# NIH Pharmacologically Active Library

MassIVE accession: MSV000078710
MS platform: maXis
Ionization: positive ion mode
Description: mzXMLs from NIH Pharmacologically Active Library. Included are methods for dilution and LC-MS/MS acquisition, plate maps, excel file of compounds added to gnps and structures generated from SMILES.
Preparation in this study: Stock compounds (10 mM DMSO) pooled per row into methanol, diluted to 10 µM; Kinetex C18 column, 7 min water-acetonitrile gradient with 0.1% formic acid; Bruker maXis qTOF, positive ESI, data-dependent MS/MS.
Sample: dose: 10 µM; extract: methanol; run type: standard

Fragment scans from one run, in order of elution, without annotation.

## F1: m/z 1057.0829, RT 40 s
++++, > 60 %: m/z 943.986
+++, 25–60 %: m/z 136.072,635.711,841.161,775.649
++, 5–25 %: m/z 177.097,863.070,807.685,953.700,1038.912,138.085,665.088,944.955,147.021,379.140,588.878,908.644
+, ≤ 5 %: m/z 630.722

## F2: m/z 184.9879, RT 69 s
++++, > 60 %: m/z 116.973,126.970
+++, 25–60 %: m/z 115.983,117.020,174.992,122.994,122.952,97.968,164.900,176.920,99.902
++, 5–25 %: m/z 116.934,108.066

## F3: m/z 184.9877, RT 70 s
++++, > 60 %: m/z 116.970,98.961
+++, 25–60 %: m/z 120.948,106.947,129.954,170.049,139.003,166.995,84.091,148.985,116.941,118.968,45.939,87.866,122.956,99.969,97.973,100.931

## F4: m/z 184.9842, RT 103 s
++++, > 60 %: m/z 156.973
+++, 25–60 %: m/z 101.943,52.916,98.961,126.966,128.958,140.047,116.975,164.905,171.905,114.956

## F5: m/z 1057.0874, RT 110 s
++++, > 60 %: m/z 943.994,136.075
+++, 25–60 %: m/z 277.194,780.250,809.649,944.985,707.457,658.661,721.101
++, 5–25 %: m/z 766.909,794.688,945.005,832.237,946.006,337.891,938.084,1039.919,470.898

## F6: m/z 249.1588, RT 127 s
++++, > 60 %: m/z 136.071
+++, 25–60 %: m/z 194.915,161.886,136.095,160.917,137.076
++, 5–25 %: m/z 166.949,146.971
+, ≤ 5 %: m/z 200.851

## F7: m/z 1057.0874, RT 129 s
++++, > 60 %: m/z 943.992
+++, 25–60 %: m/z 137.086,136.076,945.007
++, 5–25 %: m/z 211.044,986.555,679.834,852.432,882.255,850.846,685.841,878.133,584.736,945.983,740.259,308.826,567.752,708.792

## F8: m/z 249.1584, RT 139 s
++++, > 60 %: m/z 136.074
+++, 25–60 %: m/z 115.961
++, 5–25 %: m/z 94.017,152.039,166.982,206.915,80.927,155.083,137.086,138.082,116.148,202.054

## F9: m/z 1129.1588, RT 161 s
++++, > 60 %: m/z 208.133
+++, 25–60 %: m/z 209.136,191.107
++, 5–25 %: m/z 1127.041,117.046,225.943,165.796,755.707,827.661,137.142,896.034,698.964,719.535,911.273,784.699,1125.912,489.952,421.226

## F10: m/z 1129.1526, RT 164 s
++++, > 60 %: m/z 208.133
+++, 25–60 %: m/z 191.107
++, 5–25 %: m/z 193.105,94.897,160.090,165.082,208.214,192.109,176.092,197.192,67.964,210.143,158.868,900.675,844.043,556.962,943.963,944.006

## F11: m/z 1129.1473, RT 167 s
++++, > 60 %: m/z 208.133
+++, 25–60 %: m/z 191.108
++, 5–25 %: m/z 165.092,209.139,149.914,176.113,207.107,164.834,210.136,136.074,176.081,193.110,885.928,151.927,172.184,686.841,944.593,179.116

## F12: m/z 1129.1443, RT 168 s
++++, > 60 %: m/z 208.132
+++, 25–60 %: m/z 191.106
++, 5–25 %: m/z 209.132,165.089,176.082,192.109
+, ≤ 5 %: m/z 129.076,166.101,73.985,146.060,51.940,72.924,162.905,180.111,152.103,288.808,747.266,85.086

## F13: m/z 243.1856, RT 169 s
++++, > 60 %: m/z 102.090,123.117
++, 5–25 %: m/z 128.108,103.094,185.170,91.963,62.077,101.919,185.916,159.032,101.019,95.080,194.910,226.860
+, ≤ 5 %: m/z 229.910

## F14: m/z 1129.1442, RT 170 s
++++, > 60 %: m/z 208.132
+++, 25–60 %: m/z 191.106
++, 5–25 %: m/z 209.135,165.092,176.097,192.116,181.071,207.789,179.121,132.836,132.098,210.138,163.075,211.140,881.303,160.088,136.995,931.883

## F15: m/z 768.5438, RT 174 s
++++, > 60 %: m/z 184.172,144.927,586.788
+++, 25–60 %: m/z 581.746,668.443,730.446,604.728,423.038,512.764,549.761,693.870,666.680
++, 5–25 %: m/z 284.200,514.044,317.973

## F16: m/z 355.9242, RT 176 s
++++, > 60 %: m/z 261.007
+++, 25–60 %: m/z 231.011,229.015,263.001
++, 5–25 %: m/z 160.980,194.045,195.052,262.012,186.206,218.864,158.073,212.994,264.010,313.083,93.051,97.091,167.064,239.169

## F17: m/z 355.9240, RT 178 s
++++, > 60 %: m/z 194.048,229.017,355.923,263.004
+++, 25–60 %: m/z 231.015,230.017,261.006,159.077,283.071,264.011,166.016
++, 5–25 %: m/z 270.858,175.976,196.047,218.155,262.011,225.043,307.861

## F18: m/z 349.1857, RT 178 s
++++, > 60 %: m/z 349.187
+++, 25–60 %: m/z 105.033
++, 5–25 %: m/z 202.108,235.142,250.917,245.150,237.890
+, ≤ 5 %: m/z 205.997

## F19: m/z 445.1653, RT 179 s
++++, > 60 %: m/z 98.060,269.083,410.120,267.062,241.082
+++, 25–60 %: m/z 154.050,211.073,392.113,365.074,242.085,201.089,411.125,252.039,291.053,412.112,242.058,321.076,198.076

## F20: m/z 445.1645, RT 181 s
++++, > 60 %: m/z 410.122
+++, 25–60 %: m/z 411.127,98.059
++, 5–25 %: m/z 154.049,392.114,337.072,279.063,201.089,267.066,140.030,269.081,364.116,251.062,319.058,393.107,242.064,124.040,428.135

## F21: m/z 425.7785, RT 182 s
++++, > 60 %: m/z 202.105,184.133
+++, 25–60 %: m/z 285.180,203.110,293.884,234.178,278.062,215.070,145.048,228.120,225.169,304.202,311.202,123.116,134.920,227.144,188.077,325.204

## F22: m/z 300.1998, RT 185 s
++++, > 60 %: m/z 123.118,145.049,202.108
+++, 25–60 %: m/z 102.090,93.070,115.067,160.075,203.114
++, 5–25 %: m/z 46.039,128.101,121.107,216.126,200.947,143.090,246.139,143.963,146.048,158.876

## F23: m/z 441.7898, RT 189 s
++++, > 60 %: m/z 154.051,269.081,410.122
+++, 25–60 %: m/z 267.065,337.070,321.077,241.085,349.067,226.061,365.066
++, 5–25 %: m/z 126.054,98.061,334.045,257.078,242.057,263.064,223.073,291.065

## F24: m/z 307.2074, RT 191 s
++++, > 60 %: m/z 116.107,145.049,123.116
+++, 25–60 %: m/z 216.119,202.104,102.090,124.122,99.043,228.132,127.040
++, 5–25 %: m/z 105.848,246.139,104.019,95.091,97.855,305.303,101.023,159.063

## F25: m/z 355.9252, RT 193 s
++++, > 60 %: m/z 261.002,355.921
+++, 25–60 %: m/z 194.044,229.012,263.002
++, 5–25 %: m/z 171.972,158.077,196.045,229.074,186.943,102.094,159.079,276.985,127.015,123.113,148.022,264.003,175.989

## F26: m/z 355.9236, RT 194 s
++++, > 60 %: m/z 261.005,229.015,194.046,355.919
+++, 25–60 %: m/z 263.003,231.012,159.078
++, 5–25 %: m/z 171.969,262.002,113.018,158.074,265.017,167.032,80.029,94.081,262.025,119.061,185.967

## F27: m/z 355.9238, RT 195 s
++++, > 60 %: m/z 261.006,229.017
+++, 25–60 %: m/z 263.004,194.048,159.076,231.013
++, 5–25 %: m/z 355.919,230.024,195.051,196.043,169.033,193.040,185.971,228.007,157.058,131.063,158.072,139.006

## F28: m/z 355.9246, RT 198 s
++++, > 60 %: m/z 261.006,229.016,263.004,355.920
+++, 25–60 %: m/z 194.048,231.014
++, 5–25 %: m/z 159.079,158.071,262.005,166.016,171.969,230.014,173.966,196.043,193.038,264.004,195.047,228.005

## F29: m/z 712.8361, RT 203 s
++++, > 60 %: m/z 355.921,357.918
++, 5–25 %: m/z 263.006,261.005,231.013,358.921,356.926,229.014,359.917,355.855,151.038,112.043,357.970
+, ≤ 5 %: m/z 343.652,460.017,607.737,118.112,263.913

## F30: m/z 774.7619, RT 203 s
++++, > 60 %: m/z 319.946,321.936,435.852
+++, 25–60 %: m/z 449.847,439.858,320.944,355.916
++, 5–25 %: m/z 254.983,374.307,171.097,774.756,325.922,300.882,132.007,772.774,477.042,359.384,583.861

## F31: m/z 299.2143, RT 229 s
++++, > 60 %: m/z 299.214
+++, 25–60 %: m/z 212.144,184.110,186.087,255.192,168.092,178.937,51.969,197.116,199.134,229.134,100.057,196.109,210.126,185.118,124.977,254.185,170.091

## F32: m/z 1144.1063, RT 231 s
++++, > 60 %: m/z 223.096
+++, 25–60 %: m/z 943.985,747.832,107.962,149.956,676.749,252.148
++, 5–25 %: m/z 215.801,357.176,945.005,224.089,523.724,225.091,774.817,944.948,951.347,663.631,809.723

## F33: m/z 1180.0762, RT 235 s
++++, > 60 %: m/z 259.054
+++, 25–60 %: m/z 301.884,934.138,944.009,651.936,911.237,841.310,895.820,164.977,1020.925,936.128,358.863
++, 5–25 %: m/z 133.985,576.869,975.694,1070.792,260.054,449.052

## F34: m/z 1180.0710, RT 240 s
++++, > 60 %: m/z 259.059
+++, 25–60 %: m/z 260.056,943.975,944.990,107.972
++, 5–25 %: m/z 206.078,624.769,919.712,383.470,227.820,913.704,842.166,258.103,524.787,944.065,996.005,261.063,821.690

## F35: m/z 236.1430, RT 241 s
++++, > 60 %: m/z 142.119,149.023
+++, 25–60 %: m/z 182.945,107.089,136.048,227.985,121.028,124.113,129.071
++, 5–25 %: m/z 73.019,214.193

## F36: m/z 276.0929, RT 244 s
++++, > 60 %: m/z 180.916,113.075,167.080,141.000,218.118,123.983,262.151,198.920,125.889,104.058
+++, 25–60 %: m/z 192.972,155.083,216.193,199.932,234.946,191.088
++, 5–25 %: m/z 107.050

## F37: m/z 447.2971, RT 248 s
++++, > 60 %: m/z 447.297
++, 5–25 %: m/z 210.859,254.985,254.156,255.838,411.383,194.890,344.967,126.052,271.166,307.003,289.045,245.162,274.741,289.336,291.072,351.056,217.905

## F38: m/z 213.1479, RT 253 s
++++, > 60 %: m/z 171.104
+++, 25–60 %: m/z 91.053,184.108,172.100,190.830,159.109,47.916,125.020,129.017
++, 5–25 %: m/z 170.093

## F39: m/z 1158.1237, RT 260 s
++++, > 60 %: m/z 237.110
++, 5–25 %: m/z 943.988,732.049,237.077,641.907,761.928,347.292,793.986,238.108,415.149,444.878,115.933,241.174,870.369,962.279,752.683,277.147,695.138

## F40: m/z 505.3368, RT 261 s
++++, > 60 %: m/z 505.334
++, 5–25 %: m/z 385.995,135.003,334.912,344.227,382.807,307.145,286.866,237.108,331.102,390.804,210.050,347.114,253.094,323.153,143.018,369.884,427.803

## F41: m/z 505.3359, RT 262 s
++++, > 60 %: m/z 505.331
++, 5–25 %: m/z 205.104,466.064,421.042,258.983,447.303,486.258,295.130,399.305,231.185,300.875,464.840,235.129,360.992,363.800,260.021,342.273,359.266

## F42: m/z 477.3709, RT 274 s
++++, > 60 %: m/z 250.176
++, 5–25 %: m/z 251.181,475.322,264.958,261.069,143.092,212.109,306.093,251.122,382.052,200.958,475.272,230.157,119.047,250.230,252.825,57.041,126.968

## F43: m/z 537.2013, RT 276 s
++++, > 60 %: m/z 280.092
+++, 25–60 %: m/z 236.103,281.099
++, 5–25 %: m/z 314.063,318.172,357.029,306.080,248.135,285.180,236.190,119.050,189.162,304.063,246.051,360.048,202.108,310.216,213.108

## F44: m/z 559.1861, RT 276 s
++++, > 60 %: m/z 302.075,350.057,477.668,502.080,258.087,299.041,387.980,438.028,314.063,212.101,254.966,57.938,463.477,531.996,207.801,258.125,324.114,99.080

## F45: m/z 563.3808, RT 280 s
++++, > 60 %: m/z 563.375
++, 5–25 %: m/z 247.123,552.653
+, ≤ 5 %: m/z 132.992,306.825,470.228,485.241,250.177,277.230,445.256,134.999,282.889,312.956,459.274,499.795,431.087,226.218,504.969

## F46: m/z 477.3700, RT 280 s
++++, > 60 %: m/z 250.177
++, 5–25 %: m/z 251.183,322.757,333.035,202.102,270.970,160.108,296.959,422.870,202.048,158.989,357.014,475.279,381.189,133.905,196.023,267.970,137.030

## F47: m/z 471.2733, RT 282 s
++++, > 60 %: m/z 250.178,247.131
+++, 25–60 %: m/z 251.122
++, 5–25 %: m/z 251.031,92.886,265.133,251.178,248.142,307.886,392.080,250.120,338.202,436.314,237.216,404.789,134.089,139.969,430.278

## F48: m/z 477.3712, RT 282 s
++++, > 60 %: m/z 250.175
+++, 25–60 %: m/z 251.181,157.992,253.120
++, 5–25 %: m/z 250.139,351.261,231.182,158.798,246.979,314.857,321.882,239.129,255.195,251.119,333.159,377.866,427.742,475.293

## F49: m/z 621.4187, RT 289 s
++++, > 60 %: m/z 621.410
++, 5–25 %: m/z 433.841,234.871,271.836,539.599,436.993,394.137,500.709,312.802,250.181,619.398,575.906,277.778,332.953,459.301,487.292,345.127,468.734

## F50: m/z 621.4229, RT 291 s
++++, > 60 %: m/z 621.420
++, 5–25 %: m/z 521.927,360.411,490.716,300.838
+, ≤ 5 %: m/z 334.065,359.241,513.680,237.109,479.790,429.787,563.355,580.581,196.891,507.743,325.025,394.813,416.823

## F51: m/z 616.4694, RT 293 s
++++, > 60 %: m/z 340.156,398.447,133.066,250.186,483.769,614.275,69.958,392.336,341.229,342.399,468.917,323.125,205.969,184.169
+++, 25–60 %: m/z 175.127,412.894,264.185,581.304

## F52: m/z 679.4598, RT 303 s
++++, > 60 %: m/z 679.455
+++, 25–60 %: m/z 323.104,387.244,460.166,590.651,389.263,423.243,588.766,475.335,616.660,583.336,605.154
++, 5–25 %: m/z 491.932,196.980,445.080,482.378,508.204,307.184

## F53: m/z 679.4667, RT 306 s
++++, > 60 %: m/z 679.461
+, ≤ 5 %: m/z 641.197,522.077,387.193,285.123,643.225,261.121,218.108,497.328,528.614,530.198,622.412,476.443,453.191,546.360,566.784,224.909,396.820

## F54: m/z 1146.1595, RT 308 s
++++, > 60 %: m/z 225.140
+++, 25–60 %: m/z 148.189,223.092,729.834,881.982,772.664,466.249,944.022,737.337,845.142,775.710,973.544,315.112,994.786
++, 5–25 %: m/z 943.944,719.087,901.088,539.783

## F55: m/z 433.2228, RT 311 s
++++, > 60 %: m/z 346.151,375.175,411.234,170.057,135.077,105.070,108.092,129.053,134.069,142.986,158.994,406.891,307.084,347.182,358.174,161.089,155.074,255.209

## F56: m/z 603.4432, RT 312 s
++++, > 60 %: m/z 313.212
+++, 25–60 %: m/z 331.224,314.217
++, 5–25 %: m/z 310.238,332.221,313.157,134.108,237.056
+, ≤ 5 %: m/z 262.328,150.935,455.852,261.130,300.075,329.991,380.354,215.079,308.879,280.121

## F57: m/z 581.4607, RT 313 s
++++, > 60 %: m/z 255.211
+++, 25–60 %: m/z 273.219
++, 5–25 %: m/z 215.179,145.099,256.213,199.148,173.134,135.118,133.099,185.132,159.114,147.114,274.222,161.132,187.149,213.162,175.147,233.076

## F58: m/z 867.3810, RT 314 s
++++, > 60 %: m/z 453.166
+++, 25–60 %: m/z 454.170
++, 5–25 %: m/z 455.169,437.190,609.554,101.061,276.859,344.823,381.119,376.266,852.089,64.063,377.800,454.115,688.700,380.102,402.134,562.707

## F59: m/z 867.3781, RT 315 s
++++, > 60 %: m/z 453.175,454.165
+++, 25–60 %: m/z 505.932,719.451,374.000,133.983,453.993,573.152,668.017,682.384,197.973,249.146,558.034,451.287,476.730,315.161,461.034,293.710

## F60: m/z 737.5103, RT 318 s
++++, > 60 %: m/z 737.501
++, 5–25 %: m/z 437.188,625.061,133.058,550.970,299.926,606.775,384.827,459.867,310.163,411.124,565.122,690.586,324.171,520.676,603.378,493.164,519.229

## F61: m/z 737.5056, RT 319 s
++++, > 60 %: m/z 737.500
++, 5–25 %: m/z 136.078,561.367,510.184,144.075,454.887,240.843,401.859,663.922
+, ≤ 5 %: m/z 291.162,437.195,507.181,615.040,730.171,735.641,418.172,510.764,417.163

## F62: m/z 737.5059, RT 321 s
++++, > 60 %: m/z 737.499
++, 5–25 %: m/z 437.204,337.138,682.363,357.831,694.264,424.427,437.171,506.053,601.464,567.145,110.971,322.779,699.370,293.055,447.321,245.113,451.308

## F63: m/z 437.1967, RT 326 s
++++, > 60 %: m/z 437.195
+++, 25–60 %: m/z 119.096,207.036,252.914,107.987,349.127,198.082,203.060,330.078,284.153,303.125,323.108,337.197,378.877,218.935,227.217,305.126,340.314

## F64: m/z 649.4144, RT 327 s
++++, > 60 %: m/z 649.414
+++, 25–60 %: m/z 360.430,437.246,245.952,475.132,133.983,174.885,291.005,471.084,337.105,605.375,267.971,400.795,600.829,620.319,343.059,446.925,242.137

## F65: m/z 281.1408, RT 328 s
++++, > 60 %: m/z 133.066,123.082
+++, 25–60 %: m/z 239.942,251.116,135.070,101.953,233.114,134.066,54.893,192.945,108.065,129.902,186.932,241.100,274.721,214.015,180.873,119.020

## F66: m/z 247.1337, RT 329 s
++++, > 60 %: m/z 133.065
+++, 25–60 %: m/z 98.972,163.116,122.150,225.055,189.033,221.863,134.066,135.082,116.969
++, 5–25 %: m/z 99.977,168.095,205.047,158.092,211.999,81.976,187.038,117.065

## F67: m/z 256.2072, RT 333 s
++++, > 60 %: m/z 256.209
+++, 25–60 %: m/z 171.104,63.051,105.074,156.076,234.943,120.078,143.081
++, 5–25 %: m/z 91.038,185.116,150.908,157.085,194.904,112.866,178.895,96.049,197.120,234.044

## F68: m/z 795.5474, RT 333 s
++++, > 60 %: m/z 795.538
+++, 25–60 %: m/z 483.900
++, 5–25 %: m/z 283.824,465.150,537.279,315.942,488.266,509.111,467.376,216.152,327.181,605.281,658.779,133.979,390.124,579.938,728.506,493.735

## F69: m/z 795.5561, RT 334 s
++++, > 60 %: m/z 420.806,507.756,676.252,736.414,558.236,474.910,441.656,538.406,258.941,712.479,614.739,533.099,667.374
+++, 25–60 %: m/z 299.072,415.182,492.860,648.992,343.129

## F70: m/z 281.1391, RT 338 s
++++, > 60 %: m/z 133.063,105.072
+++, 25–60 %: m/z 204.908,107.089,184.116,123.078,202.037,130.073,103.052,104.064,260.998,127.986,185.184,216.085,188.020,134.063,213.980,221.046

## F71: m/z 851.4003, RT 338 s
++++, > 60 %: m/z 437.189
+++, 25–60 %: m/z 418.844
++, 5–25 %: m/z 332.183,328.962,340.861,605.796,659.980,807.989,397.185,76.931,471.179,623.147,133.997,438.183,312.918,331.008,374.458,520.822

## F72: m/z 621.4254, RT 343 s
++++, > 60 %: m/z 491.244,618.901,117.020,81.004,213.111,183.069,344.062,228.852,541.134,330.064,410.854,514.799,189.113,273.156,339.287,287.896,338.067,435.421

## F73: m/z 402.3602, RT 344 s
++++, > 60 %: m/z 283.261
+++, 25–60 %: m/z 377.024,250.247,260.154,199.064,284.259,254.153,299.062,133.988,284.301,138.031,197.123,190.141,286.257,285.268,233.093
++, 5–25 %: m/z 260.016,319.089

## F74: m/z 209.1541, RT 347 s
++++, > 60 %: m/z 151.113,105.070
+++, 25–60 %: m/z 179.105,209.156,193.118,194.155,195.104,153.097,105.108,119.083,192.155,194.128,100.987,106.072,180.087,111.111,137.057,135.076
